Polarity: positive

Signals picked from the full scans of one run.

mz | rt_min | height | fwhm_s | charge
245.884 | 15.16 | 4.1e1 | 5 | -
468.287 | 15.16 | 2.8e1 | 11 | -
596.613 | 15.16 | 2.6e1 | 8 | -
652.679 | 15.16 | 1.8e1 | 4 | -
544.482 | 15.16 | 1.4e1 | 3 | -
1027.472 | 15.16 | 1.1e1 | 7 | -
620.631 | 15.17 | 3.3e1 | 7 | -
554.569 | 15.17 | 2.9e1 | 3 | -
538.205 | 15.17 | 2.3e1 | 10 | -
514.536 | 15.17 | 1.6e1 | 3 | -
626.221 | 15.17 | 1.6e1 | 5 | -
636.653 | 15.18 | 3.3e1 | 4 | -
530.350 | 15.18 | 3.1e1 | 4 | -
618.598 | 15.18 | 2.8e1 | 7 | -
572.511 | 15.18 | 1.7e1 | 3 | -
102.131 | 15.18 | 1.5e1 | 9 | -
156.994 | 15.18 | 1.4e1 | 5 | -
639.691 | 15.18 | 1.2e1 | 5 | -
111.279 | 15.18 | 9.1e0 | 7 | -
115.967 | 15.19 | 6.0e1 | 21 | -
969.573 | 15.19 | 4.5e1 | 4 | -
141.964 | 15.19 | 4.0e1 | 5 | -
138.978 | 15.19 | 3.7e1 | 13 | -
606.607 | 15.19 | 3.4e1 | 7 | 1
604.588 | 15.19 | 2.8e1 | 9 | -
546.499 | 15.19 | 2.3e1 | 5 | -
580.578 | 15.20 | 4.4e1 | 5 | -
566.562 | 15.20 | 3.5e1 | 3 | -
453.792 | 15.20 | 2.5e1 | 15 | -
642.131 | 15.20 | 1.6e1 | 4 | -
511.508 | 15.20 | 1.5e1 | 5 | -
507.470 | 15.20 | 1.5e1 | 5 | -
102.092 | 15.20 | 1.1e1 | 3 | -
542.213 | 15.20 | 4.6e1 | 5 | -
536.531 | 15.20 | 3.7e1 | 7 | -
576.556 | 15.20 | 3.5e1 | 16 | -
486.295 | 15.20 | 2.7e1 | 13 | -
588.569 | 15.20 | 2.6e1 | 6 | -
607.620 | 15.20 | 2.0e1 | 5 | -
676.684 | 15.20 | 1.9e1 | 5 | -
497.504 | 15.20 | 1.3e1 | 4 | -
144.986 | 15.21 | 5.7e1 | 17 | -
142.993 | 15.21 | 3.8e1 | 18 | -
522.506 | 15.22 | 4.4e1 | 16 | -
564.550 | 15.22 | 3.7e1 | 5 | -
658.636 | 15.22 | 2.0e1 | 5 | -
688.664 | 15.22 | 1.9e1 | 3 | -
561.516 | 15.22 | 1.8e1 | 3 | -
601.563 | 15.22 | 1.6e1 | 5 | -
670.628 | 15.22 | 1.6e1 | 7 | -
338.347 | 15.23 | 3.2e1 | 12 | -
650.669 | 15.23 | 2.7e1 | 8 | -
450.278 | 15.23 | 2.4e1 | 4 | -
647.633 | 15.23 | 2.1e1 | 9 | -
480.462 | 15.23 | 2.0e1 | 6 | -
186.985 | 15.24 | 4.8e1 | 3 | -
580.218 | 15.24 | 4.1e1 | 22 | -
652.662 | 15.24 | 2.0e1 | 6 | -
575.542 | 15.24 | 1.9e1 | 13 | -
718.714 | 15.24 | 1.1e1 | 6 | -
547.203 | 15.24 | 9.1e0 | 3 | -
101.011 | 15.25 | 4.2e1 | 22 | -
606.597 | 15.25 | 4.1e1 | 17 | -
648.646 | 15.25 | 3.6e1 | 6 | -
538.541 | 15.25 | 3.6e1 | 8 | -
634.628 | 15.25 | 3.3e1 | 5 | -
494.475 | 15.25 | 3.0e1 | 6 | -
551.541 | 15.25 | 2.6e1 | 7 | -
602.569 | 15.25 | 2.5e1 | 8 | -
662.655 | 15.25 | 2.3e1 | 7 | -
498.508 | 15.25 | 2.3e1 | 5 | -
593.591 | 15.25 | 2.2e1 | 4 | -
529.258 | 15.25 | 1.9e1 | 10 | -
690.700 | 15.25 | 1.8e1 | 4 | -
101.971 | 15.25 | 1.3e1 | 3 | -
927.246 | 15.25 | 1.3e1 | 7 | -
102.010 | 15.25 | 1.1e1 | 4 | -
625.664 | 15.25 | 1.0e1 | 2 | -
508.488 | 15.25 | 3.6e1 | 16 | -
308.302 | 15.25 | 3.0e1 | 4 | -
682.165 | 15.25 | 2.9e1 | 5 | -
632.618 | 15.25 | 2.9e1 | 15 | -
526.544 | 15.25 | 2.5e1 | 4 | -
523.516 | 15.25 | 2.0e1 | 5 | -
244.889 | 15.25 | 1.8e1 | 4 | -
560.526 | 15.26 | 2.8e1 | 8 | -
304.977 | 15.26 | 2.7e1 | 8 | -
110.019 | 15.26 | 2.5e1 | 10 | -
117.964 | 15.26 | 2.5e1 | 8 | -
644.617 | 15.26 | 2.2e1 | 5 | -
523.250 | 15.26 | 1.9e1 | 5 | -
156.996 | 15.26 | 1.8e1 | 4 | -
581.217 | 15.26 | 1.8e1 | 3 | -
435.258 | 15.26 | 1.7e1 | 4 | -
497.513 | 15.26 | 1.3e1 | 4 | -
1013.543 | 15.26 | 1.1e1 | 6 | -
449.269 | 15.27 | 5.0e1 | 10 | -
141.957 | 15.27 | 3.1e1 | 8 | -
114.017 | 15.27 | 2.5e1 | 22 | -
482.489 | 15.27 | 1.8e1 | 8 | -
521.489 | 15.27 | 1.7e1 | 6 | -
183.971 | 15.27 | 1.6e1 | 6 | -
663.658 | 15.27 | 1.5e1 | 6 | -
676.664 | 15.28 | 2.4e1 | 3 | -
579.561 | 15.28 | 2.4e1 | 6 | -
1025.486 | 15.28 | 2.0e1 | 8 | -
561.512 | 15.28 | 1.9e1 | 6 | -
603.572 | 15.28 | 1.6e1 | 9 | -
542.221 | 15.29 | 3.7e1 | 3 | -
536.519 | 15.29 | 3.6e1 | 5 | -
692.702 | 15.29 | 2.6e1 | 4 | -
102.128 | 15.29 | 2.2e1 | 5 | -
518.484 | 15.29 | 1.5e1 | 5 | -
720.743 | 15.29 | 1.0e1 | 6 | -
550.533 | 15.30 | 4.9e1 | 6 | -
564.545 | 15.30 | 4.6e1 | 3 | -
524.524 | 15.30 | 4.6e1 | 4 | -
594.603 | 15.30 | 4.5e1 | 8 | -
636.635 | 15.30 | 3.0e1 | 4 | -
546.513 | 15.30 | 2.4e1 | 5 | -
553.558 | 15.30 | 2.4e1 | 6 | -
286.911 | 15.30 | 1.6e1 | 4 | -
709.141 | 15.30 | 1.5e1 | 5 | -
559.137 | 15.31 | 5.5e1 | 3 | -
602.561 | 15.31 | 3.3e1 | 8 | -
538.199 | 15.31 | 2.5e1 | 6 | -
539.545 | 15.31 | 2.4e1 | 7 | -
156.991 | 15.31 | 2.0e1 | 5 | -
511.509 | 15.31 | 2.0e1 | 7 | -
544.486 | 15.31 | 1.6e1 | 5 | -
545.202 | 15.31 | 1.3e1 | 5 | -
154.969 | 15.31 | 1.3e1 | 6 | -
101.509 | 15.31 | 4.7e1 | 41 | -
582.603 | 15.31 | 2.8e1 | 4 | -
638.642 | 15.31 | 2.6e1 | 7 | -
547.501 | 15.31 | 2.4e1 | 5 | -
678.701 | 15.31 | 2.2e1 | 3 | -
718.704 | 15.31 | 1.5e1 | 5 | -
564.325 | 15.31 | 1.3e1 | 7 | -
626.201 | 15.31 | 1.2e1 | 5 | -
270.282 | 15.32 | 3.0e1 | 3 | -
572.516 | 15.32 | 2.1e1 | 4 | -
291.620 | 15.32 | 1.3e1 | 6 | -
510.509 | 15.33 | 3.7e1 | 7 | -
508.494 | 15.33 | 2.8e1 | 5 | -
641.134 | 15.33 | 2.7e1 | 3 | -
567.558 | 15.33 | 2.4e1 | 4 | -
646.626 | 15.33 | 2.2e1 | 4 | -
101.970 | 15.33 | 1.5e1 | 5 | -
145.959 | 15.34 | 4.7e1 | 29 | -
138.982 | 15.34 | 3.3e1 | 4 | -
447.252 | 15.34 | 2.5e1 | 4 | -
540.551 | 15.35 | 4.6e1 | 10 | -
498.517 | 15.35 | 2.6e1 | 4 | -
505.254 | 15.35 | 2.5e1 | 4 | -
117.966 | 15.35 | 1.6e1 | 8 | -
111.968 | 15.35 | 1.1e1 | 3 | -
246.888 | 15.35 | 1.1e1 | 4 | -
284.915 | 15.36 | 3.8e1 | 11 | -
593.586 | 15.36 | 3.0e1 | 5 | -
525.524 | 15.36 | 2.8e1 | 6 | -
676.676 | 15.36 | 2.5e1 | 10 | -
549.519 | 15.36 | 2.3e1 | 7 | -
304.984 | 15.36 | 2.0e1 | 3 | -
516.332 | 15.36 | 1.7e1 | 7 | -
617.578 | 15.36 | 1.6e1 | 5 | -
620.621 | 15.36 | 3.8e1 | 3 | -
506.474 | 15.36 | 2.5e1 | 8 | -
661.653 | 15.36 | 1.8e1 | 4 | -
167.990 | 15.36 | 1.4e1 | 8 | -
662.657 | 15.37 | 3.3e1 | 4 | -
688.671 | 15.37 | 2.3e1 | 7 | -
607.598 | 15.37 | 2.3e1 | 8 | -
589.563 | 15.37 | 2.2e1 | 2 | -
598.611 | 15.37 | 2.0e1 | 4 | -
675.671 | 15.37 | 2.0e1 | 10 | -
544.204 | 15.37 | 1.9e1 | 3 | -
651.675 | 15.37 | 1.8e1 | 6 | -
102.510 | 15.37 | 1.7e1 | 7 | -
609.207 | 15.37 | 1.3e1 | 9 | -
494.824 | 15.37 | 1.2e1 | 6 | -
115.970 | 15.38 | 4.6e1 | 5 | -
594.600 | 15.38 | 4.3e1 | 3 | -
991.561 | 15.38 | 2.7e1 | 5 | -
494.479 | 15.38 | 2.4e1 | 4 | -
546.492 | 15.38 | 2.1e1 | 4 | -
555.586 | 15.38 | 1.6e1 | 5 | -
622.633 | 15.39 | 4.7e1 | 4 | -
496.491 | 15.39 | 3.3e1 | 14 | -
630.612 | 15.39 | 2.8e1 | 6 | -
484.494 | 15.39 | 2.5e1 | 8 | -
633.627 | 15.39 | 2.2e1 | 6 | -
672.653 | 15.39 | 2.1e1 | 4 | -
156.995 | 15.39 | 1.1e1 | 3 | -
580.586 | 15.40 | 4.4e1 | 8 | -
524.527 | 15.40 | 4.2e1 | 3 | -
142.994 | 15.40 | 3.4e1 | 4 | -
715.198 | 15.40 | 2.1e1 | 6 | -
453.785 | 15.40 | 1.8e1 | 6 | -
182.191 | 15.40 | 1.6e1 | 5 | -
587.523 | 15.40 | 1.6e1 | 6 | -
576.550 | 15.41 | 4.6e1 | 12 | -
568.578 | 15.41 | 3.8e1 | 6 | -
618.600 | 15.41 | 3.4e1 | 5 | -
615.578 | 15.41 | 1.1e1 | 3 | -
186.989 | 15.42 | 4.0e1 | 5 | -
541.551 | 15.42 | 2.5e1 | 5 | -
597.603 | 15.42 | 2.1e1 | 6 | -
581.204 | 15.42 | 1.8e1 | 6 | -
509.499 | 15.42 | 1.7e1 | 4 | -
679.700 | 15.42 | 1.5e1 | 5 | -
518.476 | 15.42 | 1.4e1 | 6 | -
604.582 | 15.42 | 4.1e1 | 11 | -
634.619 | 15.42 | 3.4e1 | 5 | -
574.536 | 15.42 | 3.2e1 | 11 | -
138.986 | 15.42 | 2.5e1 | 3 | -
666.699 | 15.42 | 2.2e1 | 7 | -
103.962 | 15.42 | 1.5e1 | 4 | -
643.589 | 15.42 | 1.5e1 | 4 | -
495.475 | 15.42 | 1.5e1 | 4 | -
449.265 | 15.43 | 4.1e1 | 2 | -
590.571 | 15.43 | 4.1e1 | 8 | 1
634.631 | 15.43 | 3.7e1 | 6 | -
508.489 | 15.43 | 3.7e1 | 16 | -
563.540 | 15.43 | 2.6e1 | 7 | -
114.017 | 15.43 | 2.5e1 | 10 | -
561.515 | 15.43 | 2.3e1 | 4 | -
656.624 | 15.43 | 1.7e1 | 6 | -
101.966 | 15.43 | 1.6e1 | 3 | -
717.702 | 15.43 | 1.5e1 | 4 | -
504.461 | 15.43 | 1.1e1 | 5 | -
115.968 | 15.44 | 3.9e1 | 15 | -
644.620 | 15.44 | 2.8e1 | 7 | -
609.614 | 15.44 | 2.2e1 | 5 | -
682.156 | 15.44 | 1.9e1 | 10 | -
645.600 | 15.44 | 1.8e1 | 6 | -
564.332 | 15.44 | 1.1e1 | 5 | -
545.201 | 15.44 | 1.0e1 | 4 | -
534.503 | 15.45 | 3.7e1 | 4 | 1
596.623 | 15.45 | 3.7e1 | 5 | -
610.625 | 15.45 | 3.7e1 | 17 | -
512.526 | 15.45 | 3.1e1 | 12 | -
532.489 | 15.45 | 2.5e1 | 7 | -
577.553 | 15.45 | 2.4e1 | 4 | -
623.640 | 15.45 | 2.3e1 | 9 | -
605.587 | 15.45 | 2.3e1 | 5 | -
244.895 | 15.45 | 1.6e1 | 5 | -
811.084 | 15.45 | 1.1e1 | 5 | -
284.921 | 15.46 | 3.0e1 | 5 | -
619.611 | 15.46 | 2.6e1 | 11 | -
589.555 | 15.46 | 2.3e1 | 6 | -
629.182 | 15.46 | 1.8e1 | 10 | -
558.511 | 15.46 | 1.7e1 | 6 | -
311.255 | 15.46 | 1.5e1 | 3 | -
578.568 | 15.47 | 5.2e1 | 16 | -
662.660 | 15.47 | 3.1e1 | 11 | -
338.348 | 15.47 | 2.8e1 | 4 | -
580.214 | 15.47 | 2.5e1 | 9 | -
684.644 | 15.47 | 1.6e1 | 3 | -
523.234 | 15.47 | 1.3e1 | 6 | -
526.539 | 15.47 | 4.0e1 | 9 | -
632.615 | 15.47 | 3.5e1 | 9 | -
138.980 | 15.47 | 3.3e1 | 10 | -
617.585 | 15.47 | 2.1e1 | 3 | -
100.960 | 15.47 | 1.8e1 | 8 | -
449.275 | 15.48 | 3.3e1 | 9 | -
593.584 | 15.48 | 2.5e1 | 5 | -
654.597 | 15.48 | 1.7e1 | 3 | -
709.130 | 15.48 | 1.6e1 | 11 | -
700.678 | 15.48 | 1.5e1 | 6 | -
640.682 | 15.48 | 9.2e0 | 4 | -
567.580 | 15.49 | 2.9e1 | 5 | -
317.292 | 15.49 | 2.5e1 | 3 | -
641.147 | 15.49 | 2.1e1 | 10 | -
468.455 | 15.49 | 1.2e1 | 4 | -
609.189 | 15.49 | 1.2e1 | 8 | -
536.519 | 15.50 | 5.0e1 | 6 | -
622.629 | 15.50 | 4.1e1 | 6 | -
588.552 | 15.50 | 3.9e1 | 9 | -
632.625 | 15.50 | 3.9e1 | 6 | -
556.572 | 15.50 | 2.3e1 | 5 | -
539.545 | 15.50 | 2.3e1 | 5 | -
586.532 | 15.50 | 2.2e1 | 4 | -
528.568 | 15.50 | 1.8e1 | 5 | -
114.020 | 15.50 | 1.8e1 | 9 | -
286.909 | 15.50 | 1.5e1 | 4 | -
626.548 | 15.50 | 9.8e0 | 3 | -
610.634 | 15.51 | 3.9e1 | 6 | -
574.548 | 15.51 | 3.7e1 | 7 | -
537.523 | 15.51 | 3.7e1 | 5 | -
509.281 | 15.51 | 2.3e1 | 5 | -
103.958 | 15.51 | 2.1e1 | 10 | -
533.492 | 15.51 | 1.8e1 | 11 | -
509.488 | 15.51 | 1.8e1 | 5 | -
561.523 | 15.51 | 1.7e1 | 5 | -
620.617 | 15.52 | 4.7e1 | 10 | 1
604.587 | 15.52 | 4.1e1 | 4 | -
223.992 | 15.53 | 3.6e1 | 4 | -
605.594 | 15.53 | 2.8e1 | 4 | -
704.702 | 15.53 | 2.4e1 | 6 | -
716.203 | 15.53 | 1.1e1 | 3 | -
146.984 | 15.53 | 2.7e1 | 19 | -
553.549 | 15.53 | 2.6e1 | 6 | -
628.590 | 15.53 | 2.5e1 | 7 | 1
486.291 | 15.53 | 1.5e1 | 5 | -
554.574 | 15.54 | 5.4e1 | 3 | -
314.287 | 15.54 | 4.7e1 | 3 | -
522.511 | 15.54 | 4.3e1 | 12 | -
548.525 | 15.54 | 3.9e1 | 10 | -
646.640 | 15.54 | 3.3e1 | 7 | -
504.455 | 15.54 | 1.6e1 | 5 | -
684.150 | 15.54 | 1.6e1 | 3 | -
313.914 | 15.54 | 1.4e1 | 4 | -
582.596 | 15.55 | 3.6e1 | 15 | 1
644.612 | 15.55 | 3.2e1 | 6 | -
578.577 | 15.56 | 5.3e1 | 5 | -
589.562 | 15.56 | 2.3e1 | 3 | -
494.812 | 15.56 | 1.6e1 | 5 | -
529.253 | 15.57 | 2.9e1 | 9 | -
512.513 | 15.57 | 2.8e1 | 3 | -
572.515 | 15.57 | 2.4e1 | 6 | -
702.688 | 15.57 | 1.8e1 | 8 | -
100.966 | 15.57 | 1.4e1 | 3 | -
456.453 | 15.57 | 1.2e1 | 8 | -
726.683 | 15.57 | 9.3e0 | 4 | -
474.324 | 15.58 | 3.6e1 | 2 | -
284.915 | 15.58 | 3.3e1 | 6 | -
591.583 | 15.58 | 3.2e1 | 3 | -
601.537 | 15.58 | 2.1e1 | 3 | -
699.647 | 15.58 | 1.3e1 | 6 | -
540.554 | 15.58 | 3.7e1 | 3 | -
579.569 | 15.58 | 3.2e1 | 6 | -
142.993 | 15.58 | 3.2e1 | 7 | -
453.792 | 15.58 | 2.2e1 | 8 | -
136.024 | 15.58 | 1.9e1 | 6 | -
466.432 | 15.58 | 1.5e1 | 3 | -
576.555 | 15.59 | 5.2e1 | 13 | -
574.529 | 15.59 | 4.7e1 | 4 | -
540.546 | 15.59 | 4.7e1 | 7 | -
339.351 | 15.59 | 4.2e1 | 2 | -
602.574 | 15.59 | 4.1e1 | 18 | -
510.509 | 15.59 | 3.8e1 | 4 | -
642.592 | 15.59 | 2.6e1 | 4 | -
385.352 | 15.59 | 2.0e1 | 3 | -
571.594 | 15.59 | 1.4e1 | 3 | -
534.510 | 15.60 | 4.5e1 | 11 | 1
618.605 | 15.60 | 4.3e1 | 4 | -
619.603 | 15.60 | 3.3e1 | 8 | -
505.260 | 15.60 | 2.1e1 | 4 | -
527.544 | 15.60 | 1.9e1 | 9 | -
568.586 | 15.61 | 5.2e1 | 12 | -
648.649 | 15.61 | 4.5e1 | 7 | -
581.594 | 15.61 | 3.3e1 | 6 | -
496.494 | 15.61 | 3.3e1 | 17 | -
475.253 | 15.61 | 1.8e1 | 4 | -
492.459 | 15.61 | 1.8e1 | 9 | -
497.505 | 15.61 | 1.7e1 | 5 | -
302.917 | 15.61 | 1.1e1 | 5 | -
149.033 | 15.61 | 1.1e1 | 4 | -
594.593 | 15.62 | 4.9e1 | 4 | -
664.667 | 15.62 | 4.0e1 | 5 | -
704.713 | 15.62 | 2.0e1 | 3 | -
114.017 | 15.62 | 1.6e1 | 10 | -
480.459 | 15.62 | 1.5e1 | 4 | -
113.966 | 15.62 | 1.0e1 | 4 | -
498.504 | 15.63 | 3.5e1 | 5 | -
145.960 | 15.63 | 3.4e1 | 11 | -
510.503 | 15.63 | 3.0e1 | 3 | -
609.624 | 15.63 | 3.0e1 | 17 | -
690.690 | 15.63 | 2.8e1 | 6 | -
575.536 | 15.63 | 2.2e1 | 5 | -
117.963 | 15.63 | 1.9e1 | 10 | -
568.582 | 15.64 | 5.1e1 | 11 | -
714.704 | 15.64 | 1.3e1 | 5 | -
244.888 | 15.64 | 1.0e1 | 4 | -
526.536 | 15.64 | 4.2e1 | 10 | -
112.088 | 15.64 | 1.3e1 | 6 | -
585.501 | 15.64 | 1.1e1 | 4 | -
586.543 | 15.65 | 3.4e1 | 10 | -
136.030 | 15.65 | 2.7e1 | 4 | -
632.621 | 15.66 | 4.2e1 | 8 | 1
662.677 | 15.66 | 3.4e1 | 3 | -
102.129 | 15.66 | 2.5e1 | 9 | -
927.267 | 15.66 | 1.8e1 | 5 | -
657.602 | 15.66 | 1.5e1 | 4 | -
606.598 | 15.67 | 5.8e1 | 14 | -
630.598 | 15.67 | 3.9e1 | 6 | 1
223.994 | 15.67 | 3.5e1 | 18 | -
407.345 | 15.67 | 3.4e1 | 7 | -
186.981 | 15.67 | 2.6e1 | 4 | -
647.634 | 15.67 | 2.1e1 | 6 | -
543.213 | 15.67 | 2.1e1 | 5 | -
691.700 | 15.67 | 1.7e1 | 3 | -
484.406 | 15.67 | 1.4e1 | 2 | -
141.984 | 15.68 | 5.4e1 | 5 | -
186.986 | 15.68 | 3.7e1 | 17 | -
664.684 | 15.68 | 3.3e1 | 4 | -
520.485 | 15.68 | 2.7e1 | 4 | -
537.518 | 15.68 | 2.6e1 | 7 | -
142.990 | 15.68 | 2.6e1 | 5 | -
